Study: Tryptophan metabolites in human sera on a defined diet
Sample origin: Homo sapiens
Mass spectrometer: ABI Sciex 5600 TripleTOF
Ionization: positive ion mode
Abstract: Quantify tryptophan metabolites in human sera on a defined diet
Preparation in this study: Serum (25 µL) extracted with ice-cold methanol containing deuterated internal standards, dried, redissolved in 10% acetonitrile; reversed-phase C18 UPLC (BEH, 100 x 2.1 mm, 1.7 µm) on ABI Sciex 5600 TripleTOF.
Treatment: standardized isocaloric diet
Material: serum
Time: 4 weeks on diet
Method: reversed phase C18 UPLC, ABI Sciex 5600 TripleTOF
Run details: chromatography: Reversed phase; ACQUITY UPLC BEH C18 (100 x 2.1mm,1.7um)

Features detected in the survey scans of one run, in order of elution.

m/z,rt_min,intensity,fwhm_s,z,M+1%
465.507,1.42,4.0e2,9,1,25
256.996,1.42,3.7e2,14,-,-
371.362,1.42,3.7e2,9,-,-
344.176,1.42,3.4e2,7,-,-
258.994,1.42,3.3e2,12,-,-
311.062,1.42,2.8e2,14,-,-
341.137,1.42,2.7e2,11,-,-
307.080,1.42,2.6e2,14,-,-
192.980,1.42,2.6e2,9,-,-
384.348,1.42,2.6e2,9,-,-
383.341,1.42,2.5e2,9,-,-
131.702,1.42,2.2e2,9,-,-
176.083,1.42,2.0e2,9,-,-
96.053,1.42,1.9e2,25,-,-
369.362,1.42,1.8e2,23,-,-
313.059,1.42,1.8e2,11,-,-
120.090,1.42,1.8e2,9,-,-
445.175,1.42,1.7e2,12,-,-
155.195,1.42,1.7e2,7,-,-
199.129,1.42,1.6e2,7,-,-
167.124,1.42,1.6e2,9,-,-
139.122,1.42,1.5e2,23,-,-
151.126,1.42,1.5e2,9,-,-
133.078,1.42,1.4e2,12,-,-
157.029,1.42,1.4e2,9,-,-
351.355,1.42,1.3e2,16,-,-
131.095,1.42,1.3e2,9,-,-
157.113,1.42,1.3e2,11,-,-
139.088,1.42,1.2e2,12,-,-
153.105,1.42,1.2e2,14,-,-
188.112,1.42,1.2e2,18,-,-
177.078,1.42,1.2e2,11,-,-
197.148,1.42,1.2e2,32,-,-
135.129,1.42,1.2e2,9,-,-
153.142,1.42,1.1e2,32,-,-
164.091,1.42,1.0e2,16,-,-
226.287,1.42,9.0e1,16,-,-
268.134,1.42,8.2e1,12,-,-
123.129,1.42,7.8e1,39,-,-
159.130,1.42,7.6e1,14,-,-
267.089,1.46,2.5e2,16,-,-
200.097,1.46,1.5e2,16,-,-
195.137,1.46,1.5e2,23,-,-
131.130,1.46,9.3e1,32,-,-
181.072,1.50,1.7e2,9,-,-
184.117,1.50,1.6e2,14,-,-
185.211,1.50,1.5e2,16,-,-
172.114,1.50,1.4e2,12,-,-
114.065,1.50,1.3e2,16,-,-
174.131,1.50,9.5e1,14,-,-
188.149,1.50,7.7e1,37,-,-
182.082,1.50,6.8e1,30,-,-
152.074,1.54,2.8e2,14,-,-
284.132,1.54,1.7e2,11,-,-
180.121,1.54,1.6e2,11,-,-
201.107,1.54,1.4e2,21,-,-
125.109,1.57,2.0e2,7,-,-
143.094,1.57,2.0e2,9,-,-
230.164,1.57,1.8e2,18,-,-
171.099,1.57,1.6e2,34,-,-
109.083,1.57,1.5e2,9,-,-
181.141,1.57,9.9e1,18,-,-
157.079,1.57,9.7e1,25,-,-
120.076,1.57,7.0e1,14,-,-
55.012,1.61,3.1e2,44,-,-
111.017,1.61,1.5e2,11,-,-
291.106,1.65,7.5e2,9,-,-
181.046,1.65,5.4e2,9,-,-
149.039,1.65,4.8e2,9,-,-
136.053,1.65,4.7e2,16,-,-
135.940,1.65,3.8e2,41,-,-
465.501,1.65,3.6e2,21,-,-
395.382,1.65,3.6e2,11,-,-
113.071,1.65,3.1e2,11,-,-
316.176,1.65,3.1e2,16,-,-
205.109,1.65,3.1e2,62,-,-
201.978,1.65,3.1e2,14,-,-
270.312,1.65,2.7e2,16,-,-
141.083,1.65,2.5e2,25,-,-
199.060,1.65,2.2e2,9,-,-
134.082,1.65,2.2e2,18,-,-
206.113,1.65,2.1e2,11,-,-
156.084,1.65,2.0e2,11,-,-
154.065,1.65,1.8e2,16,-,-
263.943,1.65,1.6e2,14,-,-
258.166,1.65,1.5e2,25,-,-
102.100,1.65,1.5e2,55,-,-
163.092,1.65,1.4e2,18,-,-
113.116,1.65,1.3e2,9,-,-
105.044,1.65,1.2e2,16,-,-
291.989,1.65,1.2e2,25,-,-
175.058,1.65,1.1e2,21,-,-
121.039,1.65,1.0e2,34,-,-
160.149,1.65,1.0e2,11,-,-
118.136,1.65,1.0e2,18,-,-
182.136,1.65,1.0e2,25,-,-
103.048,1.65,9.5e1,23,-,-
97.073,1.65,9.2e1,30,-,-
145.147,1.65,8.9e1,11,-,-
137.936,1.65,7.9e1,41,-,-
115.049,1.65,7.2e1,44,-,-
87.051,1.69,1.2e2,57,-,-
159.062,1.69,8.0e1,32,-,-
170.137,1.73,7.9e1,32,-,-
179.100,1.73,7.6e1,16,-,-
86.067,1.77,1.1e3,16,1,8
206.142,1.77,1.1e2,18,-,-
95.093,1.77,1.1e2,18,-,-
90.062,1.77,1.1e2,21,-,-
171.163,1.77,9.2e1,32,-,-
158.170,1.77,8.6e1,34,-,-
235.122,1.77,8.2e1,14,-,-
196.120,1.77,8.2e1,44,-,-
90.911,1.77,7.3e1,32,-,-
371.149,1.80,3.7e2,51,-,-
383.343,1.80,2.6e2,25,-,-
195.144,1.80,1.5e2,11,-,-
219.131,1.80,1.5e2,32,-,-
358.245,1.80,1.3e2,30,-,-
239.264,1.80,1.2e2,16,-,-
173.978,1.80,1.1e2,18,-,-
355.156,1.80,1.0e2,14,-,-
211.133,1.80,9.0e1,14,-,-
201.098,1.80,8.9e1,30,-,-
174.095,1.80,7.0e1,18,-,-
179.125,1.84,8.9e1,30,-,-
129.081,1.88,9.7e2,21,-,-
225.283,1.88,6.8e2,21,1,24
142.101,1.88,4.3e2,14,-,-
203.995,1.88,2.2e2,16,-,-
373.151,1.88,2.1e2,9,-,-
109.086,1.88,1.9e2,14,-,-
234.118,1.88,1.9e2,69,-,-
371.360,1.88,1.9e2,21,-,-
327.119,1.88,1.9e2,25,-,-
392.341,1.88,1.7e2,39,-,-
138.068,1.88,1.6e2,18,-,-
355.114,1.88,1.6e2,28,-,-
281.085,1.88,1.6e2,30,-,-
385.355,1.88,1.6e2,37,-,-
127.161,1.88,1.6e2,39,-,-
169.213,1.88,1.5e2,74,-,-
141.081,1.88,1.3e2,21,-,-
186.134,1.88,1.3e2,28,-,-
212.117,1.88,1.3e2,12,-,-
135.057,1.88,1.2e2,76,-,-
109.912,1.88,1.2e2,34,-,-
85.108,1.88,1.0e2,14,-,-
194.103,1.88,9.1e1,28,-,-
118.133,1.88,9.0e1,16,-,-
97.110,1.88,8.7e1,23,-,-
218.134,1.88,7.9e1,39,-,-
180.087,1.88,7.9e1,34,-,-
133.942,1.92,6.1e2,32,-,-
160.114,1.92,5.0e2,11,-,-
131.942,1.92,4.8e2,34,-,-
128.081,1.92,4.3e2,16,-,-
155.098,1.92,3.8e2,16,-,-
59.053,1.92,3.6e2,64,-,-
235.197,1.92,3.1e2,21,-,-
110.070,1.92,2.9e2,37,-,-
182.099,1.92,2.1e2,11,-,-
107.916,1.92,2.0e2,44,-,-
384.353,1.92,1.8e2,9,-,-
85.035,1.92,1.6e2,11,-,-
221.179,1.92,1.5e2,21,-,-
113.142,1.92,1.3e2,32,-,-
178.944,1.92,9.5e1,16,-,-
74.065,1.92,8.3e1,34,-,-
148.948,1.96,8.0e2,41,1,12
140.107,1.96,5.6e2,32,-,-
143.049,1.96,3.0e2,11,-,-
171.096,1.96,2.4e2,25,-,-
204.110,1.96,2.0e2,11,-,-
114.102,1.96,1.9e2,46,-,-
137.076,1.96,1.9e2,16,-,-
170.099,1.96,1.9e2,23,-,-
335.166,1.96,1.8e2,57,-,-
125.109,1.96,1.7e2,11,-,-
239.266,1.96,1.7e2,16,-,-
161.114,1.96,1.7e2,16,-,-
146.952,1.96,1.7e2,11,-,-
168.084,1.96,1.6e2,25,-,-
125.072,1.96,1.5e2,9,-,-
172.152,1.96,1.2e2,11,-,-
107.094,1.96,1.1e2,32,-,-
176.111,1.96,8.8e1,55,-,-
125.998,1.96,8.7e1,60,-,-
172.114,2.00,1.2e2,62,-,-
98.068,2.00,1.1e2,101,-,-
253.209,2.00,8.3e1,60,-,-
367.196,2.03,6.7e2,11,-,-
283.860,2.03,2.5e2,16,-,-
273.831,2.03,1.3e2,18,-,-
285.856,2.03,1.2e2,14,-,-
242.282,2.03,1.1e2,14,-,-
291.987,2.03,1.1e2,32,-,-
230.132,2.03,1.1e2,23,-,-
174.974,2.03,9.7e1,18,-,-
168.915,2.03,6.9e1,18,-,-
167.074,2.11,4.1e2,12,-,-
145.046,2.11,1.7e2,9,-,-
136.088,2.15,5.9e2,9,-,-
94.073,2.15,5.5e2,9,-,-
162.075,2.15,3.6e2,9,-,-
146.074,2.15,3.6e2,9,-,-
163.103,2.15,2.4e2,12,-,-
150.071,2.15,2.3e2,14,-,-
384.348,2.15,2.3e2,16,-,-
293.889,2.15,2.3e2,18,-,-
173.980,2.15,1.9e2,12,-,-
156.057,2.15,1.7e2,9,-,-
227.166,2.15,1.5e2,46,-,-
213.147,2.15,1.3e2,51,-,-
140.085,2.15,1.2e2,55,-,-
157.114,2.15,1.1e2,14,-,-
355.111,2.15,1.1e2,18,-,-
197.151,2.15,1.0e2,28,-,-
197.113,2.15,1.0e2,16,-,-
112.051,2.15,1.0e2,23,-,-
255.263,2.15,8.1e1,34,-,-
177.073,2.15,7.9e1,34,-,-
100.049,2.15,7.4e1,30,-,-
141.973,2.19,5.6e2,25,-,-
353.363,2.19,4.2e2,30,1,30
203.075,2.19,3.0e2,34,-,-
60.048,2.19,2.9e2,30,-,-
145.969,2.19,2.3e2,28,-,-
279.126,2.19,1.9e2,23,-,-
185.006,2.19,1.6e2,18,-,-
180.122,2.19,1.4e2,16,-,-
169.077,2.19,1.3e2,16,-,-
146.042,2.19,1.1e2,48,-,-
372.152,2.19,1.1e2,23,-,-
154.103,2.19,1.0e2,12,-,-
81.076,2.19,8.4e1,25,-,-
158.019,2.19,8.0e1,23,-,-
234.046,2.23,8.7e2,14,-,-
262.044,2.23,7.9e2,9,-,-
113.973,2.23,6.8e2,14,-,-
128.963,2.23,5.3e2,14,-,-
203.994,2.23,4.9e2,14,-,-
157.982,2.23,4.2e2,14,-,-
175.995,2.23,3.9e2,11,-,-
173.098,2.23,3.4e2,11,-,-
206.046,2.23,3.0e2,18,-,-
190.012,2.23,2.9e2,7,-,-
98.992,2.23,2.7e2,37,-,-
99.052,2.23,2.4e2,12,-,-
153.072,2.23,2.1e2,34,-,-
211.168,2.23,2.0e2,9,-,-
152.085,2.23,2.0e2,12,-,-
239.262,2.23,2.0e2,14,-,-
192.055,2.23,1.9e2,16,-,-
111.971,2.23,1.8e2,21,-,-
122.108,2.23,1.7e2,12,-,-
126.066,2.23,1.7e2,12,-,-
158.097,2.23,1.7e2,12,-,-
206.999,2.23,1.6e2,7,-,-
129.984,2.23,1.5e2,21,-,-
160.113,2.23,1.3e2,30,-,-
156.118,2.23,1.2e2,21,-,-
165.109,2.23,1.2e2,41,-,-
226.936,2.23,1.1e2,39,-,-
181.117,2.23,1.0e2,25,-,-
132.976,2.23,1.0e2,28,-,-
108.054,2.23,9.9e1,37,-,-
160.983,2.23,7.2e1,14,-,-
140.976,2.23,6.9e1,14,-,-
155.019,2.26,5.7e2,11,-,-
189.028,2.26,4.7e2,9,-,-
313.181,2.30,3.1e2,34,-,-
162.015,2.30,1.6e2,32,-,-
118.950,2.30,1.3e2,60,-,-
144.973,2.30,1.2e2,16,-,-
290.171,2.30,1.2e2,11,-,-
170.116,2.30,1.2e2,9,-,-
147.996,2.30,1.0e2,11,-,-
153.025,2.30,7.5e1,9,-,-
119.718,2.34,1.0e3,9,-,-
165.585,2.34,9.1e2,9,-,-
79.060,2.34,4.0e2,9,-,-
77.044,2.34,3.7e2,9,-,-
118.076,2.34,2.7e2,16,-,-
105.079,2.34,1.6e2,14,-,-
171.016,2.34,1.1e2,23,-,-
225.147,2.34,7.6e1,16,-,-
188.089,2.38,1.0e3,14,-,-
93.077,2.38,7.7e2,11,-,-
91.062,2.38,6.6e2,11,-,-
175.026,2.38,6.6e2,11,-,-
101.973,2.38,6.1e2,9,-,-
271.297,2.38,4.9e2,11,-,-
156.982,2.38,4.3e2,25,-,-
128.983,2.38,3.7e2,11,-,-
141.005,2.38,3.5e2,18,-,-
215.996,2.38,3.2e2,11,-,-
167.935,2.38,2.7e2,34,-,-
367.348,2.38,2.6e2,25,-,-
170.099,2.38,2.3e2,18,-,-
223.089,2.38,2.2e2,16,-,-
171.102,2.38,2.1e2,28,-,-
121.076,2.38,2.0e2,16,-,-
124.051,2.38,1.9e2,18,-,-
163.957,2.38,1.8e2,25,-,-
100.121,2.38,1.7e2,16,-,-
141.178,2.38,1.7e2,23,-,-
122.977,2.38,1.6e2,16,-,-
84.952,2.38,1.6e2,18,-,-
139.053,2.38,1.5e2,23,-,-
147.128,2.38,1.4e2,46,-,-
130.085,2.38,1.3e2,53,-,-
125.979,2.38,1.1e2,44,-,-
218.953,2.38,1.1e2,30,-,-
199.193,2.38,8.1e1,14,-,-
97.072,2.38,7.1e1,21,-,-
186.976,2.42,4.8e2,46,-,-
141.069,2.42,1.9e2,14,-,-
351.347,2.42,1.6e2,32,-,-
113.069,2.42,1.6e2,25,-,-
230.131,2.42,1.1e2,21,-,-
139.976,2.42,1.1e2,57,-,-
101.949,2.42,9.8e1,48,-,-
86.103,2.46,4.3e2,11,-,-
101.068,2.46,2.9e2,9,-,-
465.509,2.46,2.2e2,21,-,-
211.082,2.46,1.8e2,18,-,-
384.350,2.46,1.8e2,37,-,-
144.080,2.46,1.4e2,41,-,-
191.958,2.46,1.1e2,41,-,-
171.164,2.46,9.7e1,32,-,-
327.120,2.46,7.4e1,21,-,-
167.074,2.53,6.5e2,18,-,-
358.248,2.53,1.1e2,32,-,-
113.044,2.53,8.9e1,30,-,-
161.029,2.57,1.5e2,69,-,-
213.947,2.57,8.8e1,21,-,-
141.108,2.61,9.1e1,21,-,-
163.092,2.65,2.0e2,11,-,-
217.884,2.65,1.8e2,23,-,-
297.297,2.65,1.7e2,11,-,-
68.999,2.65,9.8e1,14,-,-
184.906,2.65,8.4e1,21,-,-
81.076,2.65,6.9e1,25,-,-
75.050,2.69,8.5e1,55,-,-
70.996,2.69,8.4e1,18,-,-
56.053,2.69,7.9e1,32,-,-
186.078,2.72,9.6e2,46,-,-
145.944,2.72,8.5e2,18,-,-
97.975,2.72,6.9e2,18,-,-
262.070,2.72,6.6e2,11,-,-
98.969,2.72,6.5e2,30,-,-
217.129,2.72,6.5e2,11,-,-
143.973,2.72,6.5e2,46,-,-
195.934,2.72,5.9e2,44,-,-
124.977,2.72,5.5e2,18,-,-
211.132,2.72,5.4e2,7,-,-
185.102,2.72,4.9e2,9,-,-
126.977,2.72,4.7e2,30,-,-
99.977,2.72,4.6e2,18,-,-
159.980,2.72,4.5e2,18,-,-
208.967,2.72,4.4e2,28,-,-
199.130,2.72,4.3e2,11,-,-
190.954,2.72,4.3e2,30,-,-
236.966,2.72,4.0e2,34,-,-
140.106,2.72,3.9e2,28,-,-
219.199,2.72,3.8e2,103,-,-
100.965,2.72,3.5e2,18,-,-
141.002,2.72,3.3e2,21,-,-
94.973,2.72,2.7e2,18,-,-
110.970,2.72,2.5e2,14,-,-
128.076,2.72,2.5e2,11,-,-
84.966,2.72,2.1e2,32,-,-
372.148,2.72,2.0e2,9,-,-
262.889,2.72,2.0e2,11,-,-
196.933,2.72,1.8e2,16,-,-
218.892,2.72,1.5e2,7,-,-
218.128,2.72,1.5e2,18,-,-
110.019,2.72,1.5e2,48,-,-
115.950,2.72,1.5e2,44,-,-
144.974,2.72,1.5e2,11,-,-
225.984,2.72,1.5e2,51,-,-
241.910,2.72,1.4e2,7,-,-
104.019,2.72,1.4e2,9,-,-
383.340,2.72,1.4e2,18,-,-
253.209,2.72,1.3e2,16,-,-
122.108,2.72,1.2e2,16,-,-
180.084,2.72,1.2e2,18,-,-
216.057,2.72,1.2e2,14,-,-
211.165,2.72,1.2e2,16,-,-
151.939,2.72,1.1e2,23,-,-
192.053,2.72,1.1e2,23,-,-
193.938,2.72,1.0e2,25,-,-
121.039,2.72,9.7e1,23,-,-
221.142,2.72,9.6e1,37,-,-
179.127,2.72,9.2e1,32,-,-
104.965,2.72,9.1e1,16,-,-
107.095,2.72,8.3e1,28,-,-
84.089,2.72,8.1e1,21,-,-
381.326,2.72,7.9e1,14,-,-
